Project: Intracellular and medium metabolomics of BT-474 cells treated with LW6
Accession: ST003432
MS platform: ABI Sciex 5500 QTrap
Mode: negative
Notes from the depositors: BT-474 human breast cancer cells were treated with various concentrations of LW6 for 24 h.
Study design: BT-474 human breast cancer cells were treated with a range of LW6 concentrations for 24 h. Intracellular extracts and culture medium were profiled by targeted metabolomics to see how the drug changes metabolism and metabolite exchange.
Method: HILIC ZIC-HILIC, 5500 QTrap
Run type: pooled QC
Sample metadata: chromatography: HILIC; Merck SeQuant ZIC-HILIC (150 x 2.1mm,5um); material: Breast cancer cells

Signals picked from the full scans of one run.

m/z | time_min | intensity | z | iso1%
227.202 | 0.80 | 1.7e3 | - | -
253.217 | 1.02 | 1.1e3 | - | -
255.230 | 1.34 | 3.1e4 | - | -
195.045 | 1.37 | 7.2e3 | - | -
253.217 | 1.37 | 4.2e3 | - | -
93.035 | 1.43 | 2.0e4 | - | -
227.202 | 1.48 | 1.4e4 | - | -
143.108 | 1.49 | 2.0e5 | - | -
93.035 | 1.75 | 1.9e6 | - | -
195.045 | 1.75 | 1.1e6 | - | -
269.249 | 1.75 | 7.7e3 | - | -
88.052 | 2.67 | 3.1e5 | - | -
73.030 | 2.71 | 1.1e5 | - | -
87.009 | 2.75 | 6.6e2 | - | -
44.998 | 3.09 | 1.0e6 | - | -
87.009 | 3.11 | 3.3e2 | - | -
59.014 | 3.51 | 7.8e5 | - | -
147.045 | 3.82 | 1.2e6 | - | -
78.960 | 4.29 | 1.2e2 | - | -
78.960 | 4.61 | 2.4e2 | - | -
120.012 | 4.78 | 5.7e4 | - | -
78.960 | 4.78 | 6.2e2 | - | -
120.012 | 5.00 | 2.4e4 | - | -
78.960 | 5.10 | 3.9e2 | - | -
78.960 | 5.44 | 5.3e2 | - | -
79.957 | 5.70 | 1.6e3 | - | -
120.012 | 5.77 | 6.5e4 | - | -
78.960 | 5.89 | 5.3e2 | - | -
120.012 | 6.02 | 1.4e5 | - | -
79.957 | 6.02 | 2.6e3 | - | -
88.040 | 6.09 | 2.0e4 | - | -
88.040 | 6.15 | 1.9e4 | - | -
87.009 | 6.17 | 3.4e3 | - | -
88.040 | 6.27 | 3.9e4 | - | -
88.040 | 6.33 | 8.6e4 | - | -
128.035 | 6.36 | 2.7e5 | - | -
102.056 | 6.40 | 1.1e6 | - | -
79.957 | 6.48 | 5.2e3 | - | -
88.040 | 6.59 | 1.2e6 | - | -
115.004 | 6.61 | 1.7e5 | - | -
88.040 | 6.67 | 6.1e5 | - | -
115.004 | 6.67 | 1.3e5 | - | -
71.014 | 6.67 | 2.4e4 | - | -
71.014 | 6.73 | 1.4e4 | - | -
120.012 | 6.75 | 2.5e4 | - | -
115.004 | 6.79 | 2.4e4 | - | -
73.033 | 6.89 | 2.2e4 | - | -
99.009 | 6.91 | 3.2e3 | - | -
115.004 | 7.19 | 7.6e3 | - | -
120.012 | 7.25 | 4.0e5 | - | -
74.007 | 7.25 | 1.1e5 | - | -
120.012 | 7.29 | 6.5e4 | - | -
115.004 | 7.31 | 1.3e4 | - | -
71.014 | 7.50 | 3.4e3 | - | -
115.004 | 7.75 | 1.5e4 | - | -
173.009 | 8.26 | 2.5e3 | - | -
71.014 | 8.41 | 1.0e4 | - | -
111.009 | 8.57 | 1.0e4 | - | -
173.009 | 11.15 | 6.0e3 | - | -
131.083 | 12.91 | 2.1e6 | - | -
156.078 | 12.91 | 1.2e5 | - | -
